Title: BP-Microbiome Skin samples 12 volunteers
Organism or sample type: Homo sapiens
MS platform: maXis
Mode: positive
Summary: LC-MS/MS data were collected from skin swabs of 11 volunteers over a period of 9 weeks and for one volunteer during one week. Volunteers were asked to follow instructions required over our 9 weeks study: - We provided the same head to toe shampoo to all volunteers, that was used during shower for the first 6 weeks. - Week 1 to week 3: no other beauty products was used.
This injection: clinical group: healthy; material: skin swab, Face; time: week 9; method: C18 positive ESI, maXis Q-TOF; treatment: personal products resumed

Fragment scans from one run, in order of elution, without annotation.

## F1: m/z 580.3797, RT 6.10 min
very strong (over 70%): 227.201 | strong (30 to 70%): 283.172; 228.203; 163.061 | medium (10 to 30%): 556.357; 325.107; 322.163; 253.222; 215.985; 109.028

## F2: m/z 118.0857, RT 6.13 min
very strong (over 70%): 118.086 | medium (10 to 30%): 108.331

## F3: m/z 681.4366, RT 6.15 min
very strong (over 70%): 305.161; 253.217; 177.113 | strong (30 to 70%): 365.138; 337.103; 261.129; 195.123; 153.056; 133.086; 89.058

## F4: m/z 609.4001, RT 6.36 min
very strong (over 70%): 365.134; 283.174; 241.216; 133.085 | strong (30 to 70%): 592.475; 429.322; 359.209; 239.142; 177.111; 175.147

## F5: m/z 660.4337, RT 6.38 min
very strong (over 70%): 255.232; 133.085 | strong (30 to 70%): 479.244; 365.138; 349.182; 267.236; 261.129; 256.238; 153.053; 121.104

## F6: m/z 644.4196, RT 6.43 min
very strong (over 70%): 567.297; 133.084 | strong (30 to 70%): 561.395; 371.229; 349.183; 283.178; 267.232; 239.147; 177.111; 153.053

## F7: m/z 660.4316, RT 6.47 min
very strong (over 70%): 561.397 | medium (10 to 30%): 562.399; 543.387; 388.253; 255.232 | weak (up to 10%): 660.433; 563.399; 432.283; 349.184; 177.110

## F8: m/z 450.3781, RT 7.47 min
very strong (over 70%): 281.246; 163.061; 145.049 | strong (30 to 70%): 283.248; 180.084; 127.040; 109.027; 99.044; 85.028 | medium (10 to 30%): 431.344

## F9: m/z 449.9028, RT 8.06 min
very strong (over 70%): 329.246 | strong (30 to 70%): 326.768; 319.267; 318.255; 275.221; 274.239; 221.177; 177.144; 89.074; 85.115

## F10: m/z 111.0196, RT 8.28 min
very strong (over 70%): 109.017; 100.014

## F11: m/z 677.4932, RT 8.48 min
very strong (over 70%): 233.177 | strong (30 to 70%): 117.091; 108.085 | medium (10 to 30%): 283.267; 262.195; 224.172; 177.112; 175.133; 133.085; 115.072

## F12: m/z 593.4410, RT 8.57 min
very strong (over 70%): 593.438; 584.934 | strong (30 to 70%): 585.428; 458.784; 450.283; 399.815; 337.312; 177.109; 155.108; 133.088

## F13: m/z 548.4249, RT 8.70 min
very strong (over 70%): 173.154; 115.111 | strong (30 to 70%): 542.397; 243.177; 175.133; 174.153; 117.091 | medium (10 to 30%): 540.410; 413.268; 185.136

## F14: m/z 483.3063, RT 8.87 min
very strong (over 70%): 483.307 | medium (10 to 30%): 481.399; 481.305; 481.210; 123.078; 110.043; 101.058 | weak (up to 10%): 480.386; 246.098; 199.145

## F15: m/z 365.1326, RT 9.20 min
very strong (over 70%): 365.138 | strong (30 to 70%): 296.362; 158.960 | medium (10 to 30%): 295.100; 254.867; 252.877; 244.107; 226.954; 218.920; 212.137

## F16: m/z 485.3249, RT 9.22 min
very strong (over 70%): 485.323 | medium (10 to 30%): 483.404; 349.272; 177.128; 97.062 | weak (up to 10%): 483.302; 469.392; 464.448; 283.175; 261.112

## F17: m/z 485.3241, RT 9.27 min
very strong (over 70%): 485.328 | medium (10 to 30%): 480.534; 466.467; 370.356; 369.344; 321.175; 310.191; 287.092; 135.038; 90.975

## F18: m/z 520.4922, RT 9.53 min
very strong (over 70%): 520.487; 475.437 | strong (30 to 70%): 477.431; 476.432; 343.348; 341.351; 225.260; 216.923; 190.899; 116.946

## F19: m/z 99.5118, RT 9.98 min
very strong (over 70%): 88.022 | strong (30 to 70%): 97.028; 97.009 | medium (10 to 30%): 98.007; 96.011; 88.002; 87.003; 79.022 | weak (up to 10%): 92.951; 90.018

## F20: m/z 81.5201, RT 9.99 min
very strong (over 70%): 79.016
